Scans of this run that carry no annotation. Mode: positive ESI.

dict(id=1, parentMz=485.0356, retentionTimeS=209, peakList=[(199.1094, 19), (209.1301, 19), (265.1302, 21), (286.0088, 20), (301.9992, 32), (372.0215, 19), (389.2653, 20), (407.0071, 45), (407.0370, 21), (413.0753, 20), (435.0036, 42), (453.0063, 100), (465.2798, 22), (482.2948, 76)])

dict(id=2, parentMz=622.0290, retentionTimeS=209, peakList=[(205.0941, 9), (208.0762, 7), (251.0775, 8), (267.1326, 9), (317.0670, 22), (411.0893, 8), (422.9865, 9), (442.1199, 9), (476.0057, 10), (490.1841, 9), (559.2312, 8), (562.0821, 8), (605.2203, 8), (622.0308, 100)])

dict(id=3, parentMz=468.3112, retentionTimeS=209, peakList=[(185.0228, 10), (187.1251, 9), (219.1351, 10), (230.0824, 8), (230.1664, 12), (251.0439, 12), (261.0810, 10), (309.0183, 11), (316.1338, 9), (381.1171, 9), (397.1583, 8), (449.0994, 11), (466.2896, 48), (468.3060, 100)])

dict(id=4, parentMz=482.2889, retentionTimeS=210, peakList=[(166.9946, 17), (186.0494, 14), (269.1495, 28), (278.0845, 20), (316.1307, 17), (317.0600, 15), (318.0660, 30), (379.1832, 16), (406.9996, 18), (435.0108, 22), (453.0016, 35), (479.2808, 17), (480.2681, 79), (482.2892, 100)])

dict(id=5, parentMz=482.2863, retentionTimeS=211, peakList=[(185.1189, 19), (237.1310, 18), (267.0560, 22), (279.1708, 19), (302.0094, 32), (317.0645, 21), (342.1328, 18), (351.2169, 20), (401.1650, 21), (406.1916, 19), (453.0065, 100), (453.7117, 20), (461.2212, 20), (480.2758, 54)])

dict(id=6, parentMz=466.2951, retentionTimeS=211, peakList=[(181.0530, 8), (253.0963, 8), (254.1040, 8), (261.1484, 7), (291.0688, 9), (293.1697, 7), (313.1041, 7), (327.0485, 8), (332.1044, 8), (348.2712, 8), (419.2234, 8), (447.0366, 7), (464.2779, 13), (466.2962, 100)])

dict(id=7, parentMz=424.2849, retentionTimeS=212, peakList=[(195.0764, 7), (220.0249, 6), (226.0161, 7), (240.1580, 8), (244.0492, 7), (247.1006, 7), (255.1456, 6), (258.1496, 8), (265.0983, 7), (274.0452, 10), (275.1849, 8), (393.2521, 6), (398.1192, 8), (424.2843, 100)])

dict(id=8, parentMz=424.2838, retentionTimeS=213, peakList=[(175.0737, 15), (181.0507, 11), (182.0437, 11), (185.0700, 11), (205.1209, 12), (208.0783, 10), (266.1801, 13), (276.1010, 10), (289.0825, 11), (339.1606, 14), (345.0259, 11), (350.1139, 11), (365.2187, 12), (424.2824, 100)])

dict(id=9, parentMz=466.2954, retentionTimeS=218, peakList=[(182.0289, 2), (183.1577, 3), (187.1065, 3), (241.1513, 3), (252.1248, 3), (267.1453, 3), (270.1146, 3), (283.1620, 3), (294.0883, 2), (304.8745, 3), (381.2369, 3), (410.2812, 3), (464.2304, 3), (466.2939, 100)])

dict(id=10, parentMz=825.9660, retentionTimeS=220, peakList=[(209.0787, 9), (214.0561, 8), (286.1281, 9), (327.1225, 8), (443.6615, 10), (485.5486, 9), (499.0057, 10), (505.1753, 10), (514.5971, 9), (532.0970, 9), (537.2801, 10), (660.7938, 9), (822.0428, 15), (825.9686, 100)])

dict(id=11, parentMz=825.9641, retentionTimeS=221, peakList=[(220.0573, 9), (234.1331, 8), (294.0969, 12), (303.1333, 8), (342.0092, 13), (422.0769, 9), (481.1252, 10), (529.2397, 8), (541.1699, 10), (586.1005, 8), (668.2022, 9), (798.6518, 9), (823.3015, 10), (825.9629, 100)])

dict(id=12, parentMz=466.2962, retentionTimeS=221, peakList=[(220.0638, 6), (230.0938, 6), (249.0763, 5), (262.1482, 6), (269.0006, 5), (269.1490, 5), (292.0636, 5), (296.0094, 6), (307.1993, 5), (319.9992, 8), (366.1767, 5), (372.0862, 10), (456.0308, 6), (466.2942, 100)])

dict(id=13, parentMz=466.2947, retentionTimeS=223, peakList=[(179.1510, 2), (200.0760, 2), (209.1244, 2), (227.1705, 2), (249.1444, 2), (269.1256, 2), (273.0612, 2), (321.1693, 2), (327.0049, 2), (332.0342, 2), (408.0753, 3), (408.2064, 2), (440.1478, 2), (466.2953, 100)])

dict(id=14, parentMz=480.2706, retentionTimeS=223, peakList=[(180.1104, 17), (241.0399, 18), (275.1413, 19), (280.0657, 17), (320.2148, 20), (337.1023, 18), (351.0755, 18), (356.1530, 20), (375.2722, 18), (384.1347, 17), (447.2090, 19), (464.3110, 20), (478.2601, 18), (480.2716, 100)])

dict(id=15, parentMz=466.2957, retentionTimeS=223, peakList=[(203.0249, 7), (207.0634, 6), (209.1355, 3), (232.0224, 4), (237.1568, 4), (275.1511, 4), (319.1458, 4), (345.2448, 4), (366.9702, 6), (384.1053, 4), (401.2740, 4), (420.1433, 4), (464.2848, 4), (466.2930, 100)])

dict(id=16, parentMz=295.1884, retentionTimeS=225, peakList=[(178.0445, 8), (189.0240, 12), (194.9835, 9), (209.0978, 10), (215.1437, 10), (249.0373, 12), (256.2589, 8), (261.1128, 9), (269.0181, 8), (273.0945, 9), (278.9753, 7), (293.1831, 10), (295.1885, 100)])

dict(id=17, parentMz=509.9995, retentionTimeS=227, peakList=[(271.1274, 24), (289.1805, 26), (386.4707, 30), (389.0057, 22), (395.4883, 100), (401.1655, 25), (433.4831, 24), (433.9525, 26), (442.4903, 23), (447.2615, 23), (480.4768, 24), (494.2794, 23), (508.2924, 27), (508.3259, 24)])

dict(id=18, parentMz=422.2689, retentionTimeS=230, peakList=[(172.1249, 6), (176.0774, 7), (199.1403, 7), (200.1154, 7), (207.1370, 9), (211.1106, 7), (247.1326, 7), (250.1242, 8), (253.1000, 7), (272.9526, 7), (337.1478, 8), (358.2519, 9), (391.1960, 9), (422.2698, 100)])

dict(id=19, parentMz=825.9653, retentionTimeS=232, peakList=[(502.1004, 8), (512.1864, 8), (537.6492, 9), (543.6578, 9), (558.2678, 9), (642.5432, 8), (685.1323, 10), (724.1793, 9), (752.1490, 9), (772.2146, 11), (775.3279, 9), (792.3108, 8), (822.0657, 13), (825.9681, 100)])

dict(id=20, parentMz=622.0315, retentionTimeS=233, peakList=[(194.0527, 14), (233.1219, 12), (334.8928, 16), (363.9695, 13), (373.1103, 15), (382.2087, 13), (449.9743, 12), (465.2495, 15), (491.1167, 12), (508.3154, 15), (540.0158, 14), (572.1999, 15), (593.2534, 13), (622.0320, 100)])

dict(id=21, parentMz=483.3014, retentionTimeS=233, peakList=[(187.1516, 36), (208.0857, 31), (227.1746, 32), (269.1616, 35), (271.0639, 33), (275.0991, 33), (280.0961, 31), (308.1283, 34), (320.0339, 30), (360.1116, 39), (387.1351, 36), (404.2670, 33), (480.2782, 100), (481.3133, 37)])

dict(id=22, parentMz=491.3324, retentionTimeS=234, peakList=[(181.1014, 63), (184.0863, 62), (187.1488, 89), (199.1073, 63), (209.1348, 92), (228.1079, 72), (245.1524, 70), (255.1334, 64), (258.1468, 64), (280.1494, 68), (287.0504, 66), (395.2478, 61), (471.3180, 100), (474.2693, 62)])

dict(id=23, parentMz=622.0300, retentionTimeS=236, peakList=[(237.1100, 13), (287.9556, 11), (309.0888, 13), (369.0004, 12), (454.0471, 13), (484.6699, 18), (565.2846, 13), (601.2656, 13), (602.2837, 12), (605.3441, 14), (612.1210, 11), (619.3978, 11), (620.3270, 12), (622.0253, 100)])

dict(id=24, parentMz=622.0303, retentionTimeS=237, peakList=[(252.0512, 21), (264.0866, 19), (331.1796, 16), (347.0025, 15), (369.0772, 15), (422.1809, 19), (453.2238, 18), (472.2006, 18), (477.0080, 21), (539.9964, 20), (564.2205, 16), (575.2592, 20), (587.3448, 19), (622.0323, 100)])

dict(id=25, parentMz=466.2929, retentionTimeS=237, peakList=[(199.0743, 16), (211.1619, 18), (290.9921, 15), (291.1541, 15), (312.0776, 15), (315.0484, 15), (340.0322, 17), (350.1705, 15), (357.1803, 17), (396.1305, 15), (433.1847, 21), (460.0478, 15), (464.2788, 50), (466.2894, 100)])

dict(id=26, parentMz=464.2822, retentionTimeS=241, peakList=[(231.0938, 5), (243.1303, 3), (269.1826, 3), (281.0649, 4), (315.2148, 3), (353.2106, 4), (367.1758, 3), (392.0661, 3), (421.2222, 3), (432.2081, 3), (445.1429, 4), (462.2517, 5), (462.2859, 4), (464.2805, 100)])

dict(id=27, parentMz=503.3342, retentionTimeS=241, peakList=[(185.0956, 89), (189.1631, 76), (209.1446, 94), (219.1401, 81), (223.1483, 75), (227.1388, 81), (265.1544, 100), (284.1376, 81), (313.1961, 78), (381.2064, 76), (381.2391, 76), (429.2802, 76), (485.2984, 85), (486.3565, 90)])

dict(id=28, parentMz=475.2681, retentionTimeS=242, peakList=[(185.1346, 81), (223.0844, 79), (253.1606, 74), (258.0780, 75), (266.1458, 75), (294.0867, 76), (315.1657, 91), (337.9150, 83), (348.1575, 79), (365.1253, 84), (367.0678, 86), (439.6895, 75), (455.2968, 87), (475.2618, 100)])

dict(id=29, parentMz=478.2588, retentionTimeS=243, peakList=[(229.1214, 8), (245.1125, 8), (265.1180, 10), (266.1623, 7), (273.1543, 8), (303.1264, 10), (310.1045, 8), (314.0749, 7), (317.0363, 8), (325.2498, 8), (381.1784, 10), (425.1496, 8), (476.2498, 12), (478.2563, 100)])

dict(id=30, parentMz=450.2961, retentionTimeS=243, peakList=[(182.1129, 7), (187.1242, 7), (199.1432, 14), (237.1271, 8), (241.1242, 8), (245.0682, 9), (257.0512, 9), (267.0938, 7), (287.2011, 7), (309.0476, 7), (335.1575, 8), (343.2020, 7), (421.1924, 10), (450.2993, 100)])

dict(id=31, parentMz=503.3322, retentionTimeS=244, peakList=[(199.1087, 15), (223.1463, 16), (251.1445, 19), (283.1746, 15), (313.1778, 16), (369.0253, 14), (372.2015, 19), (449.3074, 17), (485.3152, 21), (486.3533, 100), (487.3602, 16), (488.3660, 15), (500.3437, 16), (501.3043, 19)])

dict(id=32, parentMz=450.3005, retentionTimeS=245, peakList=[(196.9405, 12), (197.1404, 11), (249.0767, 14), (285.0290, 18), (287.0472, 18), (317.0928, 14), (335.2093, 14), (337.2085, 12), (405.1583, 11), (407.1174, 11), (420.2474, 11), (438.2657, 14), (448.2822, 11), (450.2984, 100)])

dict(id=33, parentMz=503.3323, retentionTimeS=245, peakList=[(185.1324, 21), (192.0992, 21), (203.1381, 22), (245.1534, 20), (257.1948, 23), (285.1871, 19), (295.2007, 16), (302.1203, 16), (307.1984, 18), (467.3132, 18), (486.3543, 100), (487.3620, 24), (501.2849, 27), (503.3354, 27)])

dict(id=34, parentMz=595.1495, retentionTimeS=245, peakList=[(193.0878, 12), (203.0708, 11), (287.0549, 100), (288.0611, 12), (289.0724, 11), (291.0847, 12), (295.1374, 10), (372.1479, 10), (406.1466, 10), (521.2740, 13), (551.2806, 10), (552.2247, 10), (577.2903, 13), (593.3277, 11)])

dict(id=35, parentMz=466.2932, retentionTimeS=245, peakList=[(185.1291, 6), (227.0702, 5), (281.1894, 6), (287.0119, 6), (302.1776, 7), (315.0753, 6), (407.0313, 6), (407.9977, 5), (419.2245, 5), (422.2794, 6), (434.3088, 5), (451.2307, 5), (464.2809, 26), (466.2971, 100)])

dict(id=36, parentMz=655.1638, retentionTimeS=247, peakList=[(181.0470, 24), (189.1299, 20), (214.0705, 23), (218.0860, 22), (233.0396, 20), (285.1774, 20), (286.1521, 21), (287.0586, 27), (297.1356, 23), (347.0716, 100), (414.9739, 18), (439.1300, 20), (518.7008, 20), (531.1650, 23)])

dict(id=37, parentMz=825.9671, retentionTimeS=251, peakList=[(204.0954, 12), (241.1177, 12), (315.0965, 12), (490.3130, 12), (573.1900, 12), (577.3117, 12), (581.9171, 17), (616.1225, 11), (733.0254, 11), (737.2969, 11), (775.2264, 11), (786.6920, 12), (822.0193, 13), (825.9788, 100)])

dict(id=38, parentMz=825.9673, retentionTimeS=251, peakList=[(198.0829, 6), (308.0959, 8), (369.2482, 8), (377.0228, 6), (511.6187, 10), (543.2551, 7), (643.7607, 7), (674.2109, 6), (698.1628, 7), (719.1536, 7), (822.0281, 10), (823.0121, 9), (823.3641, 9), (825.9658, 100)])

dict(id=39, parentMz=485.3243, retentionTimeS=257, peakList=[(179.0572, 16), (187.1109, 15), (187.1467, 28), (215.1432, 15), (241.1650, 22), (275.1904, 14), (278.2054, 14), (283.1666, 14), (319.1883, 100), (323.0547, 15), (337.2189, 15), (342.2250, 18), (449.2537, 15), (450.3111, 15)])

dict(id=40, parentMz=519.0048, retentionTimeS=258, peakList=[(223.1420, 47), (231.1800, 51), (313.2062, 68), (357.2191, 51), (363.2201, 47), (424.4673, 100), (437.3024, 56), (439.2684, 47), (467.3261, 69), (483.3066, 46), (516.3021, 51), (517.1960, 50), (517.3021, 88), (517.3304, 76)])

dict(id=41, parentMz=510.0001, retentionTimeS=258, peakList=[(201.1583, 51), (203.0776, 33), (221.1330, 38), (268.1153, 38), (283.1696, 32), (305.0586, 41), (311.1255, 37), (345.0620, 47), (377.9689, 41), (395.4755, 100), (442.4839, 50), (462.6997, 34), (508.3024, 51), (508.3455, 47)])

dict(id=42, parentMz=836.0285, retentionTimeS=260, peakList=[(292.0551, 16), (335.1704, 20), (406.1247, 17), (444.8676, 14), (531.1298, 14), (540.1099, 15), (555.6016, 20), (716.0197, 15), (754.0282, 14), (784.2701, 14), (802.3754, 17), (807.9967, 92), (834.4209, 16), (836.0334, 100)])

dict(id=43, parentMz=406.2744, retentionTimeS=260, peakList=[(188.0686, 7), (243.9986, 8), (264.0843, 11), (265.0694, 6), (267.0127, 5), (319.1882, 9), (331.1525, 7), (332.9712, 8), (333.1804, 6), (341.1861, 7), (346.2153, 5), (387.2133, 8), (403.2346, 12), (406.2732, 100)])

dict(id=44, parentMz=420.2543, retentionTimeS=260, peakList=[(201.1573, 20), (209.0739, 22), (238.1290, 17), (269.0462, 23), (287.0712, 22), (291.0186, 18), (294.1003, 20), (302.1519, 21), (303.0607, 23), (309.1114, 21), (317.0944, 17), (326.9872, 20), (331.1957, 17), (420.2505, 100)])

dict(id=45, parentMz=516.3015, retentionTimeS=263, peakList=[(189.1269, 28), (199.1445, 30), (203.1046, 24), (213.1633, 30), (225.1682, 37), (227.1466, 28), (249.1600, 27), (296.1034, 21), (299.1614, 54), (337.2496, 100), (368.1760, 30), (445.2691, 26), (462.2672, 58), (513.2372, 23)])

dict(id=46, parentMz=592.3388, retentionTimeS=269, peakList=[(299.0548, 9), (307.0174, 14), (310.6817, 11), (325.1320, 11), (379.2450, 9), (433.2518, 13), (438.3342, 100), (439.3306, 54), (472.2654, 9), (474.2174, 11), (497.3264, 11), (505.2551, 11), (574.2696, 10), (592.3321, 82)])

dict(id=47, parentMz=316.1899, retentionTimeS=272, peakList=[(192.0979, 18), (200.1081, 8), (214.1166, 8), (221.1454, 15), (224.1319, 14), (229.0498, 8), (233.1379, 14), (245.0485, 9), (249.9643, 7), (251.1705, 10), (255.0990, 15), (263.1637, 8), (271.1494, 12), (316.1934, 100)])

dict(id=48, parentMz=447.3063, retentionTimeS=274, peakList=[(189.0978, 43), (213.1684, 48), (223.1491, 47), (256.1489, 44), (269.1920, 54), (272.0339, 49), (312.0576, 52), (312.2397, 100), (335.1935, 49), (345.1428, 47), (345.1929, 45), (375.4176, 55), (393.2778, 74), (445.3413, 47)])

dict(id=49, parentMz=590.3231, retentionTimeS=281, peakList=[(310.1082, 3), (418.3118, 13), (419.3156, 2), (420.3120, 2), (429.2022, 2), (436.3203, 100), (437.3222, 39), (438.3306, 3), (509.5381, 2), (516.2865, 10), (517.2823, 5), (573.2883, 3), (588.3395, 2), (590.3243, 78)])

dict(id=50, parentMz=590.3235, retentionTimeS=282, peakList=[(351.1965, 2), (392.3015, 2), (418.3075, 9), (436.3221, 100), (437.3233, 34), (438.3308, 5), (516.2855, 8), (553.2759, 3), (590.3229, 84)])

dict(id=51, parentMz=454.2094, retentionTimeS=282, peakList=[(189.1638, 30), (195.1160, 17), (217.1904, 50), (235.2087, 25), (243.1457, 18), (253.2137, 40), (289.1013, 19), (325.2208, 17), (328.2534, 28), (329.2512, 17), (357.0887, 17), (361.1810, 18), (438.3419, 17), (452.3172, 100)])

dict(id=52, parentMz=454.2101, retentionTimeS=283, peakList=[(172.1192, 20), (185.1564, 27), (189.1877, 20), (217.1915, 52), (227.1487, 26), (235.2034, 53), (241.1607, 19), (243.1788, 24), (253.2202, 43), (262.9408, 29), (302.0627, 20), (438.2961, 21), (451.2973, 25), (452.3128, 100)])

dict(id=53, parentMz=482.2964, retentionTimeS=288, peakList=[(175.1480, 23), (187.1482, 52), (199.1520, 38), (213.1669, 32), (229.1283, 32), (267.2002, 23), (291.1847, 29), (319.1863, 100), (325.1822, 25), (369.1376, 26), (397.2285, 28), (425.2745, 24), (436.2682, 29), (467.3093, 37)])

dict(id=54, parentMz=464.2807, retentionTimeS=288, peakList=[(192.1811, 52), (197.1286, 100), (204.1436, 54), (231.2113, 52), (253.1916, 52), (265.1629, 62), (298.0348, 52), (339.2432, 61), (340.2202, 58), (371.1643, 61), (387.2857, 61), (394.9039, 55), (403.0905, 52), (430.2162, 49)])

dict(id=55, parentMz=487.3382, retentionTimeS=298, peakList=[(181.1893, 23), (185.1299, 25), (200.1159, 23), (203.1813, 27), (213.1629, 41), (250.0139, 22), (281.1429, 23), (308.2098, 24), (313.2037, 23), (377.2503, 22), (433.2989, 25), (451.3239, 23), (469.3321, 27), (487.3441, 100)])

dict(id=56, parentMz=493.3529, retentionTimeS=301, peakList=[(185.1049, 60), (197.0504, 79), (209.1262, 100), (210.1336, 67), (231.1311, 59), (239.1475, 83), (249.1655, 61), (253.1946, 56), (255.1342, 51), (259.1039, 63), (262.1513, 54), (295.1646, 61), (317.2289, 56), (369.1885, 52)])

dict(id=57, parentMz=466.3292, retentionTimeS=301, peakList=[(187.1469, 5), (229.0839, 5), (233.1551, 6), (235.1104, 5), (239.1721, 5), (276.1942, 6), (286.0453, 9), (299.1938, 5), (312.0145, 7), (331.9708, 6), (335.0687, 5), (341.0135, 5), (353.0367, 5), (466.3309, 100)])

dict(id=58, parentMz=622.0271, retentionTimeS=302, peakList=[(322.1517, 12), (337.0587, 13), (356.1543, 12), (453.6738, 12), (487.3469, 13), (516.0015, 14), (526.2591, 12), (540.0105, 19), (559.5684, 13), (595.2192, 13), (599.2484, 15), (603.3422, 22), (620.3734, 13), (622.0257, 100)])

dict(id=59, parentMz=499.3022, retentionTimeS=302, peakList=[(211.1465, 29), (233.1283, 22), (233.1554, 22), (245.1606, 28), (257.1511, 33), (261.1882, 22), (277.1416, 25), (304.1305, 21), (421.3083, 27), (447.2952, 25), (455.3143, 47), (456.3089, 38), (497.3215, 57), (499.2975, 100)])

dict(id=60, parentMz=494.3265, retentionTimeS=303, peakList=[(187.1097, 9), (188.0904, 7), (192.0725, 8), (249.1609, 8), (259.2103, 7), (279.2119, 13), (285.2271, 8), (299.2027, 8), (327.2274, 8), (385.3091, 8), (410.2730, 8), (429.3310, 8), (440.9394, 9), (494.3251, 100)])

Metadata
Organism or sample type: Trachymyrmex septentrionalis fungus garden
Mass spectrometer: maXis
Sample: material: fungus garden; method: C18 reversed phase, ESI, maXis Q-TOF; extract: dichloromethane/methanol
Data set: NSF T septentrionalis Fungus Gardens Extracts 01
